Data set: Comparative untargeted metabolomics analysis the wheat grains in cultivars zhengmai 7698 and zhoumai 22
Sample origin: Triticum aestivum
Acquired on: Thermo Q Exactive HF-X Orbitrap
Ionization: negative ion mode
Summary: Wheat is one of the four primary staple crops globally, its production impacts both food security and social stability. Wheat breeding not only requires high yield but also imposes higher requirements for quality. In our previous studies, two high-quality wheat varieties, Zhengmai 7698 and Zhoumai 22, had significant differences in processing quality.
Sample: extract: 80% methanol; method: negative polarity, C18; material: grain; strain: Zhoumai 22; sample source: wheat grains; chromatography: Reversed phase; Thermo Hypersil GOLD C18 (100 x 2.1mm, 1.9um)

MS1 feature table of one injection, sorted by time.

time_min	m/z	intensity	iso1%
6.47	553.3000	2.7e6	-
6.47	439.0204	2.6e6	-
6.47	249.0769	2.4e6	-
6.47	511.0211	2.0e6	-
6.47	298.9766	1.9e6	-
6.47	577.0303	1.3e6	-
6.48	517.0112	2.1e6	-
6.48	505.3389	1.7e6	-
6.48	392.9799	1.6e6	-
6.48	419.2657	1.4e6	-
6.49	547.3497	5.6e6	27
6.49	177.0914	3.7e6	-
6.49	396.9921	2.9e6	-
6.49	489.0180	2.1e6	-
6.49	597.0186	2.0e6	-
6.49	735.3828	1.5e6	-
6.49	563.0357	1.4e6	-
6.49	691.3917	1.4e6	-
6.49	239.0596	4.6e6	-
6.49	355.0007	4.6e6	-
6.49	663.3604	2.8e6	-
6.49	487.0015	1.7e6	-
6.49	512.9987	1.6e6	-
6.49	629.0255	1.4e6	-
6.50	375.2653	5.3e6	27
6.50	456.9925	2.2e6	-
6.50	393.2764	1.9e6	-
6.50	470.9885	1.5e6	-
6.51	223.0281	7.7e6	-
6.51	334.1705	3.2e6	-
6.51	341.1970	2.3e6	-
6.51	344.1149	2.1e6	-
6.51	349.2004	1.7e6	-
6.52	236.9790	1.7e6	-
6.54	333.1686	1.0e7	-
6.54	423.2868	7.5e6	22
6.54	267.1967	3.4e6	-
6.54	571.3108	2.7e6	-
6.54	464.9987	2.6e6	-
6.54	256.1918	2.3e6	-
6.54	401.1558	2.0e6	-
6.54	209.1291	1.8e6	-
6.54	293.2125	1.8e6	-
6.54	315.1579	1.6e6	-
6.54	619.0211	1.5e6	-
6.54	502.9953	1.4e6	-
6.54	515.1856	1.3e6	-
6.54	633.0387	1.3e6	-
6.55	373.3073	2.0e6	-
6.55	173.1176	1.8e6	-
6.56	394.9761	2.8e6	-
6.56	330.9822	2.7e6	-
6.56	237.1495	1.7e6	-
6.57	377.2812	3.9e6	-
6.57	493.0305	1.8e6	-
6.57	541.0116	1.4e6	-
6.57	397.1669	1.4e6	-
6.58	505.3392	2.0e6	-
6.58	417.2285	1.8e6	-
6.58	265.1484	1.4e6	-
6.58	373.0455	1.4e6	-
6.59	361.2865	8.6e6	24
6.59	289.1811	4.9e6	-
6.59	331.1529	3.3e6	-
6.59	353.2336	1.9e6	-
6.60	514.2847	7.6e6	33
6.60	377.1585	2.8e6	-
6.60	425.3029	2.4e6	-
6.61	381.2264	4.6e6	23
6.61	268.1920	3.1e6	-
6.61	255.0793	2.3e6	-
6.61	529.0111	1.7e6	-
6.62	331.1894	4.9e6	-
6.62	209.1179	4.0e6	-
6.62	487.2372	1.9e6	-
6.63	347.1841	6.9e6	22
6.63	445.1825	4.6e6	24
6.63	513.1698	3.5e6	-
6.63	291.1967	2.9e6	-
6.63	185.1177	2.2e6	-
6.63	587.0143	1.6e6	-
6.63	581.1578	1.5e6	-
6.63	415.1720	1.4e6	-
6.64	236.1053	8.7e6	13
6.64	221.1545	6.9e6	-
6.64	361.1636	6.6e6	20
6.64	220.1466	3.5e6	-
6.64	429.1510	1.4e6	-
6.65	187.1334	6.8e6	-
6.65	195.1385	4.1e6	-
6.65	239.1288	3.3e6	-
6.65	307.1167	1.3e6	-
6.66	255.1214	4.1e6	-
6.66	447.1983	3.3e6	-
6.66	515.1859	1.9e6	-
6.67	269.0458	4.7e6	-
6.67	327.0876	1.9e6	-
6.68	223.1337	2.5e6	-
6.68	343.2491	2.0e6	-
6.68	301.1212	1.5e6	-
6.69	329.1737	6.4e6	21
6.69	369.2284	4.3e6	-
6.69	443.1667	3.1e6	-
6.69	511.1543	1.8e6	-
6.69	437.2161	1.8e6	-
6.69	577.0111	1.3e6	-
6.71	352.2496	2.0e6	-
6.72	243.1602	9.8e6	15
6.72	459.2029	6.8e6	33
6.72	265.1419	5.8e6	-
6.73	412.9669	7.3e6	-
6.73	526.8333	5.2e6	-
6.73	331.2493	3.5e6	-
6.73	524.8351	2.7e6	-
6.73	287.1867	2.0e6	-
6.73	346.9754	2.0e6	-
6.74	431.2654	4.6e6	28
6.74	528.8310	2.6e6	-
6.77	377.2813	2.1e6	-
6.78	390.2402	3.1e6	-
6.78	283.0614	2.8e6	-
6.78	349.2002	2.7e6	-
6.78	328.2213	1.4e6	-
6.79	251.1653	2.1e6	-
6.79	227.1651	2.0e6	-
6.80	295.1916	5.6e6	18
6.80	249.1496	2.0e6	-
6.80	373.3075	2.0e6	-
6.81	270.2077	4.6e6	-
6.81	287.1265	2.4e6	-
6.81	255.0663	1.6e6	-
6.82	361.2864	8.7e6	22
6.82	291.1604	2.5e6	-
6.82	425.3026	2.4e6	-
6.85	349.2152	4.4e6	20
6.85	417.2030	3.6e6	24
6.85	353.1139	2.2e6	-
6.86	315.2542	2.2e6	-
6.87	232.9841	2.3e6	-
6.88	267.1603	2.1e6	-
6.89	187.1333	2.0e6	-
6.90	387.2753	3.2e6	-
6.90	397.2596	2.2e6	-
6.91	245.0818	9.5e6	13
6.91	517.2009	7.3e6	22
6.91	585.1887	4.3e6	28
6.91	653.1763	2.1e6	-
6.91	295.2279	1.6e6	-
6.92	371.1971	1.9e6	-
6.92	443.1962	1.8e6	-
6.92	721.1641	1.5e6	-
6.92	397.1905	1.3e6	-
6.92	511.1838	1.3e6	-
6.93	277.1422	1.8e6	-
6.94	323.2229	1.3e6	-
6.96	366.2651	2.3e6	-
6.98	501.3071	1.7e6	-
6.99	341.2698	5.5e6	23
6.99	409.2574	2.0e6	-
7.02	257.1759	3.1e6	-
7.02	279.1580	1.9e6	-
7.04	237.1166	3.9e6	-
7.04	333.2053	3.9e6	20
7.04	447.1983	3.6e6	23
7.04	583.1733	1.6e6	-
7.06	543.2970	6.8e6	33
7.07	462.9639	7.1e6	9
7.07	395.2052	2.0e6	-
7.07	396.9721	1.5e6	-
7.07	297.0472	1.3e6	-
7.08	498.2899	4.7e6	33
7.08	313.0788	2.4e6	-
7.08	269.1313	1.5e6	-
7.11	417.2287	4.5e6	28
7.11	243.1965	3.7e6	17
7.11	264.9906	2.2e6	-
7.11	396.2428	1.7e6	-
7.11	439.2106	1.4e6	-
7.11	311.1844	1.4e6	-
7.12	537.2721	2.3e6	39
7.13	293.1760	3.8e6	17
7.16	371.2917	2.1e6	24
7.17	515.1854	2.5e6	25
7.17	353.2335	2.3e6	26
7.17	325.2385	1.5e6	-
7.19	293.2124	2.5e6	20
7.19	277.1809	2.3e6	-
7.19	356.0729	2.2e6	-
7.19	112.9819	1.6e6	-
7.19	367.1497	1.3e6	-
7.19	299.1630	1.3e6	-
7.19	288.0855	3.4e6	-
7.20	449.2138	9.4e6	23
7.20	335.2207	8.6e6	21
7.20	517.2011	6.2e6	23
7.20	295.2279	4.2e6	18
7.20	585.1889	3.9e6	28
7.20	183.1384	3.2e6	-
7.20	397.1909	2.7e6	18
7.20	653.1764	2.4e6	19
